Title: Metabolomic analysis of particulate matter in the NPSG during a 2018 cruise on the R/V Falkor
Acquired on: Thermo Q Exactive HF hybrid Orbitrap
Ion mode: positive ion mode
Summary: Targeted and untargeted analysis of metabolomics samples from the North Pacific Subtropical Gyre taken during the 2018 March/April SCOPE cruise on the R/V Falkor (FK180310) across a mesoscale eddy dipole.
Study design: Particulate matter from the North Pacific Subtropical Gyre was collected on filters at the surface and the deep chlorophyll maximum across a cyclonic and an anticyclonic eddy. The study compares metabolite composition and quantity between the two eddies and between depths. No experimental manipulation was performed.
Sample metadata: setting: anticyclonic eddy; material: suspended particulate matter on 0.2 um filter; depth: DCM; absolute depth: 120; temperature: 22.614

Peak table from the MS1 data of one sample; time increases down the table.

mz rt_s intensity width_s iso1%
142.048 1055 3.6e4 16 -
496.918 1055 3.5e4 59 -
244.191 1056 3.7e4 38 -
251.128 1056 3.5e4 34 -
245.139 1056 3.4e4 24 -
183.033 1058 3.3e4 27 -
95.050 1060 7.5e4 52 -
153.033 1061 1.0e5 314 -
157.980 1061 8.9e4 298 -
115.557 1061 3.9e4 16 -
185.154 1061 3.6e4 44 -
112.084 1061 3.6e4 26 -
97.040 1064 4.3e4 215 -
244.024 1066 3.5e4 9 -
273.133 1067 3.4e4 8 -
153.128 1068 3.7e4 32 -
198.009 1070 9.8e4 266 -
156.983 1070 8.1e4 307 -
231.983 1071 2.1e5 266 -
501.914 1071 3.9e4 49 -
177.055 1071 3.6e4 39 -
341.196 1072 3.7e4 76 -
106.038 1072 3.7e4 68 -
277.199 1072 3.4e4 16 -
165.064 1073 7.1e4 8 -
498.951 1075 3.6e4 49 -
308.991 1076 3.4e4 43 -
132.966 1077 9.6e4 207 -
179.054 1077 4.0e4 12 -
140.067 1077 3.6e4 28 -
198.149 1077 3.4e4 16 -
397.972 1077 4.0e4 90 -
142.048 1078 3.9e4 52 -
83.050 1079 3.4e4 21 -
214.972 1079 3.4e4 11 -
83.039 1082 3.4e4 16 -
177.091 1083 5.0e4 66 -
232.119 1085 4.0e4 59 -
102.536 1088 3.8e4 11 -
179.054 1088 3.3e4 48 -
173.993 1088 1.1e5 290 -
364.197 1088 3.5e4 65 -
141.139 1089 3.6e4 31 -
143.011 1091 8.2e4 369 -
182.078 1091 7.4e4 230 -
266.160 1091 3.7e4 18 -
167.154 1091 3.4e4 16 -
314.002 1092 1.4e5 366 -
411.989 1092 4.6e4 78 -
239.164 1092 3.7e4 21 -
157.029 1093 9.7e4 241 -
112.084 1093 3.5e4 86 -
308.207 1094 3.4e4 24 -
152.039 1096 3.5e4 22 -
187.144 1096 3.5e4 27 -
408.259 1096 3.3e4 41 -
309.041 1097 1.4e5 81 -
176.026 1097 7.0e4 227 -
225.149 1097 3.4e4 18 -
246.134 1098 4.5e4 16 -
143.107 1098 3.4e4 38 -
116.989 1099 3.7e4 17 -
277.199 1100 3.5e4 27 -
130.967 1101 5.8e4 407 -
408.223 1101 4.3e4 54 -
126.035 1102 4.6e4 158 -
284.988 1103 7.2e4 257 -
101.985 1104 9.5e4 276 -
244.191 1104 3.7e4 39 -
153.128 1104 3.5e4 39 -
125.020 1105 9.2e4 247 -
140.067 1106 4.5e4 90 -
356.280 1106 3.3e4 26 -
182.024 1109 1.4e5 230 -
152.036 1109 8.5e4 305 -
212.939 1109 5.3e4 170 -
231.123 1109 3.3e4 13 -
98.995 1110 7.6e4 298 -
144.052 1110 5.0e4 326 -
105.954 1110 3.5e4 43 -
274.274 1114 3.6e4 54 -
60.065 1115 8.2e4 78 -
390.249 1116 3.4e4 16 -
240.986 1117 3.7e4 55 -
106.038 1117 3.4e4 39 -
108.081 1118 3.9e4 90 -
140.082 1119 4.4e4 36 -
352.197 1119 4.1e4 110 -
316.212 1119 4.0e4 43 -
143.107 1119 3.8e4 20 -
269.175 1119 3.3e4 30 -
367.094 1120 1.1e5 55 -
95.050 1120 8.8e4 55 -
154.123 1120 3.5e4 23 -
239.985 1120 1.0e5 254 -
166.144 1120 4.4e4 202 -
209.154 1121 3.8e4 7 -
83.086 1121 3.8e4 5 -
316.176 1121 3.7e4 15 -
185.154 1121 3.4e4 60 -
140.021 1125 1.6e5 380 -
240.998 1125 1.1e5 265 -
214.972 1125 4.0e4 82 -
165.114 1125 3.5e4 21 -
142.048 1125 3.4e4 5 -
308.207 1125 3.3e4 12 -
192.062 1126 7.8e4 85 -
406.244 1126 3.5e4 44 -
167.154 1126 3.4e4 30 -
313.144 1128 3.6e4 18 -
171.959 1129 7.7e4 170 -
328.978 1131 5.1e4 233 -
212.986 1131 3.4e4 92 -
187.144 1135 3.6e4 22 -
408.259 1135 3.4e4 17 -
338.218 1137 3.4e4 19 -
141.139 1140 3.4e4 40 -
140.997 1141 8.7e4 136 -
125.986 1141 6.7e4 125 -
320.171 1141 3.5e4 86 -
137.056 1141 3.4e4 15 -
199.133 1142 3.4e4 25 -
238.951 1143 4.9e4 67 -
143.040 1145 4.6e4 136 -
237.987 1148 2.2e5 302 -
290.269 1148 3.3e4 75 -
303.959 1149 5.4e4 79 -
142.048 1149 3.4e4 25 -
318.112 1149 3.4e4 28 -
341.196 1150 3.9e4 17 -
183.138 1152 3.9e4 74 -
245.969 1153 3.4e4 23 -
136.076 1153 3.7e4 111 -
167.071 1154 3.7e4 8 -
212.986 1155 3.8e4 32 -
210.113 1155 3.3e4 24 -
222.024 1161 3.5e4 43 -
253.965 1162 7.1e4 114 -
165.031 1162 3.5e4 13 -
167.013 1163 9.9e4 162 -
223.021 1163 4.2e4 93 -
238.988 1164 9.4e4 272 -
267.977 1164 6.4e4 81 -
119.069 1164 4.2e4 216 -
306.155 1164 3.3e4 16 -
101.028 1164 6.0e4 359 -
110.009 1165 5.8e4 317 -
304.923 1165 3.9e4 12 -
167.154 1165 3.6e4 29 -
127.112 1165 3.5e4 66 -
95.050 1168 7.9e4 46 -
246.134 1169 3.3e4 14 -
143.030 1170 1.6e5 145 -
98.991 1170 6.3e4 39 -
131.107 1171 3.5e4 83 -
165.128 1171 3.3e4 50 -
341.196 1173 3.8e4 16 -
83.039 1175 3.4e4 24 -
228.123 1175 3.7e4 20 -
241.004 1175 3.5e4 23 -
119.036 1176 4.6e4 127 -
420.259 1176 3.4e4 15 -
292.908 1176 3.3e4 4 -
83.038 1178 7.9e4 32 -
237.954 1178 4.8e4 63 -
364.197 1179 3.8e4 22 -
163.112 1180 3.6e4 7 -
150.001 1180 3.4e4 12 -
130.933 1183 7.2e4 174 -
382.244 1183 3.6e4 9 -
236.953 1186 1.2e5 85 -
120.033 1186 5.4e4 299 -
224.037 1186 4.9e4 138 -
104.908 1186 4.5e4 178 -
105.954 1186 3.8e4 68 -
106.038 1190 3.4e4 12 -
158.027 1194 1.0e5 336 -
116.989 1194 4.0e4 33 -
115.095 1194 3.4e4 16 -
168.102 1195 3.5e4 9 -
304.923 1196 4.3e4 29 -
328.905 1197 3.6e4 22 -
302.925 1198 1.0e5 41 -
128.020 1198 7.7e4 100 -
316.212 1198 3.8e4 45 -
303.926 1198 3.7e4 27 -
302.196 1198 3.5e4 10 -
368.897 1198 8.6e4 12 35
165.064 1198 5.0e4 8 -
225.984 1198 5.0e4 71 -
274.274 1198 3.5e4 10 -
154.948 1199 1.0e5 62 -
179.997 1200 9.6e4 91 -
239.964 1200 5.2e4 62 -
222.024 1200 4.3e4 14 -
434.869 1200 3.7e4 6 -
195.975 1202 1.9e5 77 -
223.987 1202 1.3e5 81 27
119.069 1203 3.6e4 35 -
221.023 1204 1.6e5 79 -
